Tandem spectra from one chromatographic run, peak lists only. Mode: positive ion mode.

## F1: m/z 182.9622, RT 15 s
(58.0656, 9%) (116.9881, 10%) (134.9989, 100%) (135.9998, 14%) (153.0095, 61%) (158.9721, 68%) (162.9938, 90%) (163.9943, 13%) (172.9776, 18%) (176.9828, 52%)

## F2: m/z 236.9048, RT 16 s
(72.0447, 77%) (87.9053, 44%) (122.9244, 69%) (149.0109, 100%)

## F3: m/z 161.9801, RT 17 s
(60.0813, 2%) (103.0390, 2%) (118.0863, 6%) (133.0345, 3%) (138.9640, 7%) (156.9748, 100%) (157.9756, 7%)

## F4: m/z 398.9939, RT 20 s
(139.9921, 5%) (180.9752, 18%) (198.9853, 100%) (199.9875, 8%) (216.9964, 14%) (240.9960, 54%) (259.0082, 15%) (301.0170, 13%) (302.0162, 5%) (319.0225, 6%)

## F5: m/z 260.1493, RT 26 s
(84.0810, 54%) (86.0966, 80%) (101.0598, 24%) (114.0550, 18%) (126.0913, 24%) (129.1025, 18%) (130.0861, 45%) (144.1019, 100%) (148.0607, 18%) (260.1511, 59%)

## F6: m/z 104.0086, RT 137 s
(58.0655, 4%) (60.9869, 9%) (78.9972, 20%) (84.9598, 4%) (97.0076, 100%) (99.0031, 6%)

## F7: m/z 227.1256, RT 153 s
(90.9766, 32%) (114.1023, 6%) (114.9232, 6%) (199.0865, 42%) (227.1254, 100%)

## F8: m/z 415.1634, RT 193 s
(209.0484, 3%) (227.0590, 29%) (245.0697, 100%) (246.0731, 5%) (263.0802, 48%) (264.0836, 2%) (415.1635, 25%)

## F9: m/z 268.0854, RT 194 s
(107.0490, 16%) (171.0325, 5%) (189.0426, 5%) (209.0487, 6%) (221.0958, 6%) (227.0588, 47%) (245.0697, 100%) (246.0727, 4%) (249.0916, 7%) (263.0801, 38%)

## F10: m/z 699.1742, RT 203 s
(249.0442, 10%) (299.0947, 5%) (325.0747, 40%) (326.0786, 7%) (343.0858, 46%) (361.1718, 5%) (369.0644, 100%) (370.0685, 7%) (387.0750, 96%) (388.0789, 10%)

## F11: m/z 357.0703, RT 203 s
(137.0587, 3%) (186.1477, 3%) (209.0188, 5%) (211.0350, 4%) (276.9096, 3%) (293.0799, 3%) (339.0607, 100%) (340.0648, 10%) (347.2539, 3%) (357.0709, 39%)

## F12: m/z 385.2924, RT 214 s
(60.0904, 3%) (85.8924, 3%) (176.0654, 3%) (284.8060, 3%) (385.2928, 100%)

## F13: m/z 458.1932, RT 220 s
(73.8864, 4%) (99.1330, 4%) (275.0577, 17%) (458.1938, 100%)

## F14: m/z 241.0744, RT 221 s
(56.9652, 5%) (147.0435, 3%) (185.0482, 23%) (197.0480, 5%) (199.0754, 4%) (203.0585, 19%) (211.0635, 9%) (223.0627, 20%) (229.0749, 4%) (241.0743, 100%)

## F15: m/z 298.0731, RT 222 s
(55.9349, 5%) (70.0655, 11%) (96.9870, 5%) (163.0226, 5%) (165.0589, 5%) (201.0206, 19%) (239.0376, 8%) (257.0470, 19%) (262.0295, 5%) (275.0576, 100%)

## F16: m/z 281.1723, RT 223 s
(111.9891, 6%) (187.0448, 7%) (241.0745, 14%) (259.0855, 26%) (263.0699, 19%) (263.1651, 7%) (277.0944, 11%) (281.1721, 100%)

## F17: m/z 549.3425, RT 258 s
(103.1114, 5%) (200.1245, 6%) (219.1580, 5%) (235.7477, 5%) (299.1755, 37%) (300.1834, 100%) (301.1855, 8%) (343.8608, 5%) (425.2661, 10%) (549.3413, 17%)

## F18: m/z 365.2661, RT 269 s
(50.0041, 7%) (67.0322, 6%) (75.9725, 5%) (241.7460, 7%) (297.1049, 20%) (346.4275, 6%) (347.1882, 7%) (365.2669, 100%)

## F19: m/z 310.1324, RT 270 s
(213.0805, 10%) (231.0903, 7%) (239.0956, 11%) (251.0959, 9%) (269.1060, 53%) (270.1095, 5%) (287.1167, 100%) (288.1197, 8%) (305.1272, 86%) (306.1304, 7%)

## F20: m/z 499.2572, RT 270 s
(213.0807, 3%) (231.0918, 3%) (239.0959, 4%) (251.0959, 5%) (269.1060, 35%) (287.1166, 100%) (288.1214, 7%) (305.1271, 87%) (306.1305, 7%) (499.2584, 21%)

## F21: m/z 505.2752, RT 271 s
(101.0594, 11%) (123.0415, 7%) (253.1427, 7%) (275.1227, 100%) (276.1281, 7%) (319.2795, 7%) (368.2644, 11%) (386.2692, 8%) (387.2716, 12%) (467.2597, 11%)

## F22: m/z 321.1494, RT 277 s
(81.0699, 1%) (121.1007, 1%) (258.1591, 7%) (259.1647, 2%) (290.1488, 35%) (291.1529, 3%) (321.1494, 100%)

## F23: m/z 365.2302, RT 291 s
(55.9344, 7%) (137.8716, 8%) (239.0874, 9%) (262.2099, 9%) (287.7598, 10%) (302.0345, 9%) (309.2033, 16%) (356.9027, 10%) (365.2286, 100%)

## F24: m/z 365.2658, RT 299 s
(57.9607, 1%) (70.1034, 1%) (262.9890, 2%) (347.2557, 2%) (365.2670, 100%)

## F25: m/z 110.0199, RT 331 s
(67.0545, 5%) (72.9374, 4%) (77.9989, 12%) (81.0701, 4%) (87.0041, 100%) (88.0043, 4%) (90.9476, 3%) (96.0092, 11%) (97.0095, 3%)

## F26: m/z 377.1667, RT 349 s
(56.9653, 30%) (170.9633, 32%) (188.9745, 13%) (281.1794, 10%) (295.1944, 29%) (299.1896, 53%) (313.2043, 17%) (317.2009, 18%) (359.1571, 15%) (377.1664, 100%)

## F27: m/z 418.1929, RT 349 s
(56.9653, 16%) (170.9630, 11%) (281.1785, 13%) (295.1931, 29%) (299.1895, 46%) (313.2035, 10%) (317.1995, 22%) (377.1669, 85%) (378.1712, 13%) (395.1768, 100%)

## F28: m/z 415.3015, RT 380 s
(67.9044, 3%) (115.0365, 44%) (119.0856, 17%) (301.9912, 4%) (397.3098, 10%) (415.3032, 100%)

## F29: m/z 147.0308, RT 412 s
(64.9276, 4%) (97.0077, 5%) (119.0854, 3%) (122.0194, 6%) (123.9644, 21%) (124.0149, 100%) (142.0254, 13%) (147.0307, 5%)

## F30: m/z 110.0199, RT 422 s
(67.0546, 6%) (69.0701, 2%) (72.9372, 4%) (77.9989, 11%) (81.0701, 3%) (87.0041, 100%) (88.0042, 9%) (90.9477, 2%) (96.0093, 12%) (97.0094, 6%)

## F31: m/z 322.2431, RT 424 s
(64.0645, 6%) (114.0413, 7%) (133.9469, 8%) (193.1220, 9%) (235.1284, 10%) (249.8941, 9%) (249.9226, 8%) (265.1039, 15%) (322.2433, 100%)

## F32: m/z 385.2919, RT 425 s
(71.0099, 4%) (123.0415, 12%) (131.9419, 5%) (137.0571, 5%) (250.1167, 4%) (367.3200, 5%) (385.2926, 100%)

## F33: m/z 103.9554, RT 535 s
(58.0656, 20%) (59.9696, 4%) (62.9294, 100%)

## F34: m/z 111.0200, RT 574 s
(55.0547, 80%) (68.9425, 47%) (70.0403, 59%) (70.0655, 44%) (83.0607, 51%) (83.0688, 51%) (87.0040, 100%) (88.0041, 78%) (93.0700, 98%) (96.0084, 52%)

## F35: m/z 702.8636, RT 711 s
(89.9809, 5%) (90.9768, 39%) (131.0938, 6%) (149.0592, 7%) (158.9641, 61%) (226.9516, 100%) (398.0793, 8%)

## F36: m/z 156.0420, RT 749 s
(72.9375, 72%) (74.0966, 12%) (90.9478, 31%) (113.9637, 100%) (114.9665, 9%) (115.9644, 20%) (130.0631, 9%) (131.9743, 46%) (132.9759, 8%) (156.0421, 96%)

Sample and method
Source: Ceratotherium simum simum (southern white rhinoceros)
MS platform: Q Exactive
Extract: methanol-water (1:1)
Sex: female
Material: feces
Latitude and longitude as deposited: 32.88 N, 117.23 W
Health: healthy
Method: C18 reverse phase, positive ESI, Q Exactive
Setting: zoo
Title: SD Zoo - Rhino fecal samples 2019
Tags: Rhino, fecal
